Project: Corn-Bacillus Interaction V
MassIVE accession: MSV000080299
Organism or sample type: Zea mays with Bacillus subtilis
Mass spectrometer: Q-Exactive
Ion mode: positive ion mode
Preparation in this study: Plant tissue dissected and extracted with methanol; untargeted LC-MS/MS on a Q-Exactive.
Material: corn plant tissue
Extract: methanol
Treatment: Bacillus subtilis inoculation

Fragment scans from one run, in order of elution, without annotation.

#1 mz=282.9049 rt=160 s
83.8739; 42
84.9606; 62
89.0601; 50
133.0873; 60
179.0033; 85
197.0120; 1000
215.0227; 457
220.0313; 188
224.7523; 47
232.9307; 63
238.0432; 54
257.2038; 49
260.9355; 51
277.9864; 42

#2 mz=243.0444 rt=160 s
84.9603; 61
105.0341; 68
162.0101; 59
179.0041; 63
197.0121; 1000
198.0178; 86
214.7879; 35
215.0226; 429
220.0302; 46
220.9078; 83
220.9948; 62

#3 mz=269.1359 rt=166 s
80.9484; 67
84.9604; 49
95.0862; 46
105.0341; 159
109.1021; 60
135.0040; 47
135.9072; 50
183.9110; 55
204.9341; 121
206.9315; 94
209.9833; 51
224.9431; 55
228.2347; 58
269.1356; 1000

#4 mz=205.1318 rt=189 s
113.9649; 85
116.0536; 61
119.0866; 30
128.9522; 26
131.9754; 31
139.9832; 27
140.9828; 34
141.9797; 162
147.0804; 193
148.0884; 46
165.1150; 27
166.0499; 1000
178.1221; 34
205.1330; 47

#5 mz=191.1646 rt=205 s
105.0710; 198
105.9630; 412
107.9600; 245
116.9662; 389
128.0208; 590
133.0648; 735
139.9821; 629
146.0313; 151
149.9543; 69
165.0635; 683
167.9794; 1000
168.9808; 144
169.9625; 72
169.9761; 63

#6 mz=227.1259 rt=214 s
84.9598; 365
90.9766; 792
128.9523; 154
143.9984; 59
158.9660; 70
159.0092; 56
162.0072; 354
163.0051; 170
163.9401; 308
163.9664; 51
170.0836; 131
181.9511; 269
186.9584; 134
227.1253; 1000

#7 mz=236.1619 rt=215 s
84.9602; 223
90.9771; 286
107.9673; 216
133.0663; 166
137.0974; 153
149.0606; 448
172.9544; 252
172.9802; 867
177.0572; 1000
178.0523; 637
179.1095; 738
186.2278; 186
196.0636; 787
213.9242; 266

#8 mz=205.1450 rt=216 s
87.0441; 1000
88.0476; 51
89.0603; 14
113.9648; 31
115.9650; 12
116.0543; 38
131.9751; 14
141.9785; 47
147.0803; 51
148.0885; 13
165.1154; 12
166.0499; 384

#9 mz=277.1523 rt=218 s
80.9479; 439
90.9771; 43
99.0812; 35
141.0929; 125
149.0251; 119
212.9492; 46
213.9249; 96
219.0597; 47
231.9362; 30
236.9222; 31
249.9792; 33
250.1411; 847
251.1480; 127
277.1521; 1000

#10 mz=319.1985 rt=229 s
80.9484; 90
84.9609; 77
90.9608; 33
111.8610; 36
120.9884; 45
257.1092; 160
319.1981; 1000

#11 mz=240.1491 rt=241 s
81.0705; 16
95.0860; 22
109.0657; 17
109.1019; 23
121.1016; 16
137.0976; 21
137.1171; 25
159.9708; 24
177.9819; 32
178.1226; 296
179.1261; 1000
180.1288; 246
199.9987; 19
240.1489; 301

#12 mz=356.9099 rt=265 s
90.9766; 1000
106.1187; 33
195.0632; 37
220.9346; 694
260.8982; 39
288.9263; 215

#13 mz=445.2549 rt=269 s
105.0699; 410
106.0739; 29
119.0869; 53
133.0648; 104
143.0874; 33
159.1060; 15
160.1127; 20
161.1344; 47
171.1192; 44
188.1433; 1000
189.1467; 159
206.1564; 19
368.2059; 73
369.2157; 13

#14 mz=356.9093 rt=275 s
80.9485; 40
82.9457; 34
90.9767; 1000
124.0879; 43
220.9343; 785
288.9215; 218

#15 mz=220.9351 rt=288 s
84.9603; 25
90.9766; 1000
91.0550; 114
111.9692; 35
119.0495; 281
135.0456; 101
153.9821; 39
163.0391; 262
163.0779; 138
178.1227; 364

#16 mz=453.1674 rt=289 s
413.2747; 8
453.1673; 1000

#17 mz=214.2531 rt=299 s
88.0767; 13
95.0495; 9
114.9888; 9
131.9313; 32
149.9426; 55
151.9416; 19
151.9804; 14
157.0284; 55
214.2567; 1000

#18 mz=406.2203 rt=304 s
90.9774; 77
131.0862; 56
134.9724; 37
150.0657; 47
181.1251; 218
183.2301; 45
208.1360; 290
226.1468; 81
346.2030; 175
406.2196; 1000

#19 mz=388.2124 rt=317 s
89.0604; 65
90.9773; 35
95.0502; 39
105.0347; 191
133.0874; 39
139.0766; 49
163.0755; 787
164.0809; 130
184.8889; 1000
185.8905; 124
199.1000; 147
241.1098; 51
252.8761; 428
256.2634; 516

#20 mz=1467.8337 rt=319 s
96.0451; 27
126.0561; 39
138.0552; 183
168.0677; 84
204.0863; 142
264.2727; 123
282.2785; 235
283.2853; 40
300.2897; 200
666.6387; 1000
667.6423; 510
668.6542; 40
1311.2452; 26
1322.1987; 25

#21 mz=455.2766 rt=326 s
90.9773; 27
135.0043; 19
184.8888; 274
193.0530; 19
252.8762; 205
320.8678; 28
455.2773; 1000

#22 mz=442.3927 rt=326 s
90.9774; 33
123.1182; 43
184.2065; 59
194.1176; 795
195.1211; 59
212.1281; 73
254.1421; 37
256.2268; 172
257.2341; 36
279.1566; 51
302.2314; 58
370.3676; 221
371.3783; 44
442.3889; 1000

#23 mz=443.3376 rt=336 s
131.0866; 25
137.0613; 76
167.1089; 52
177.0935; 96
195.1017; 124
197.0827; 22
205.0864; 82
221.0841; 21
223.0967; 585
224.1039; 51
239.0956; 63
241.1073; 347
297.1696; 119
443.3369; 1000

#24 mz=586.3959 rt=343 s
217.1225; 94
235.1327; 508
236.1395; 80
263.1274; 367
264.1349; 76
280.1580; 81
281.1375; 1000
282.1408; 173
299.1481; 92
337.2003; 249
338.2098; 61
421.2547; 157
422.2603; 99
586.3882; 84

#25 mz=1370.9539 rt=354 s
383.1410; 156
439.2032; 365
440.2069; 122
495.2655; 1000
496.2687; 355
497.2720; 44
551.3282; 544
552.3312; 242
607.3908; 493
608.3940; 223
663.4535; 753
664.4570; 367
665.4584; 65
708.5099; 50

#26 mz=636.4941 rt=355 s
205.1698; 131
216.1754; 64
219.1495; 80
223.1451; 56
244.1694; 92
251.1385; 134
262.1794; 182
271.1805; 66
289.1905; 531
290.2018; 80
317.1856; 643
318.1892; 136
335.1962; 1000
336.1996; 217

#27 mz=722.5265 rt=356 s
80.0545; 132
102.0687; 167
117.0910; 232
124.0808; 167
146.0939; 191
168.1069; 131
277.1543; 287
305.1545; 130
315.2063; 238
343.2023; 298
361.2124; 1000
362.2153; 252
379.2231; 234
663.4971; 205

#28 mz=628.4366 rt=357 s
137.0612; 152
154.0886; 304
182.0840; 207
200.0944; 159
238.1071; 340
238.1432; 178
284.1487; 1000
285.1565; 161
326.1642; 148
355.0711; 187
396.2743; 340
456.2938; 260
568.4206; 513
569.4198; 239

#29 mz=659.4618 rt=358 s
89.0608; 49
223.1475; 200
249.0798; 171
267.0902; 139
269.1493; 270
285.1001; 43
353.2137; 137
381.2802; 55
465.3391; 150
487.3221; 58
577.4671; 54
599.4395; 461
600.4453; 202
659.4615; 1000

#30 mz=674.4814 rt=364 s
117.0914; 63
165.0913; 69
175.0752; 64
193.0859; 321
211.0962; 110
221.0811; 236
222.0875; 52
239.0914; 1000
240.0948; 146
257.1018; 554
258.1050; 76
313.1643; 204
335.2254; 54
369.2336; 50

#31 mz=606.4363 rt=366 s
149.0958; 132
189.1274; 243
190.1257; 156
217.1225; 586
235.1327; 271
258.1486; 766
259.1523; 141
276.1589; 1000
277.1628; 180
322.1645; 413
336.1800; 445
364.1750; 197
434.2902; 498
606.4363; 519

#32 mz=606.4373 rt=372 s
189.1295; 58
192.0681; 64
227.0947; 37
258.1530; 98
276.1592; 288
304.1543; 183
322.1306; 42
322.1650; 1000
323.1680; 219
434.2901; 324
435.3015; 71
495.2897; 73
546.4146; 41
606.4349; 121

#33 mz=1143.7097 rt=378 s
78.0165; 21
133.1031; 22
163.1022; 28
163.1117; 152
203.1453; 48
219.1746; 1000
220.1811; 125
375.9165; 21
675.9446; 27
911.0426; 31
1143.7113; 520

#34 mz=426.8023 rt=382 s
90.9767; 1000
184.8910; 42
190.9045; 100
326.6916; 23

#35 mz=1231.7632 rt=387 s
219.1747; 1000
220.1812; 130
259.1733; 150
260.1768; 143
301.1777; 189
369.2037; 318
413.2302; 164
427.2538; 151
703.4327; 136
733.4398; 115
1157.6947; 288
1198.7600; 272
1199.7577; 264
1231.7546; 191

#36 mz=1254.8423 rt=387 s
163.0395; 167
163.1135; 37
191.1096; 25
203.1100; 132
217.1610; 25
219.1022; 303
219.1747; 232
246.0836; 19
259.1450; 54
259.1691; 1000
260.1726; 178
323.1613; 33
447.3531; 30
1115.6813; 26

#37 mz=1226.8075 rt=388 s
161.0984; 18
163.0411; 10
163.1116; 25
188.0834; 23
203.1066; 162
204.1098; 18
217.1591; 22
219.1017; 20
219.1745; 83
220.1776; 13
259.1312; 34
259.1435; 48
259.1691; 1000
260.1724; 166

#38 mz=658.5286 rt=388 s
89.0603; 66
102.0683; 77
129.9892; 81
146.0943; 88
151.0776; 272
169.0519; 333
179.0713; 63
195.0662; 348
197.0839; 279
223.0637; 120
241.0706; 1000
242.0766; 103
259.0840; 78
297.1324; 373

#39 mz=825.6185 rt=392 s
101.0721; 56
242.1544; 124
260.1644; 248
270.1486; 185
288.1591; 324
306.1690; 296
316.1601; 150
334.1645; 1000
335.1682; 205
352.1759; 962
353.1858; 199
447.3574; 59
464.3100; 66
477.3282; 55

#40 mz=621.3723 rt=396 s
90.9775; 25
107.8525; 27
129.9891; 30
158.9661; 33
263.2019; 46
305.9566; 29
313.1801; 1000
314.1889; 147
471.5254; 30
553.3887; 919
554.3931; 301

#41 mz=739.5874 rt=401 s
174.1303; 49
216.1384; 139
217.1255; 49
234.1489; 136
244.1331; 244
245.1381; 46
262.1436; 243
263.1482; 46
272.1273; 55
280.1541; 149
290.1382; 216
308.1486; 1000
309.1520; 198
326.1597; 123

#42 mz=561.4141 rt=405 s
90.9767; 1000
107.1218; 39
115.8860; 34
129.9888; 41
158.9643; 501
189.0159; 36
226.9516; 247
238.2493; 35
337.1646; 98
449.2890; 302
450.2959; 63
467.4027; 31
473.6877; 33
542.8287; 31

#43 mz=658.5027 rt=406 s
89.0604; 9
102.0684; 11
117.0918; 13
227.0951; 32
297.2108; 27
322.1295; 19
416.2472; 22
434.1967; 13
434.2506; 110
435.2630; 27
546.3763; 269
547.3789; 95
548.3901; 10
658.5018; 1000
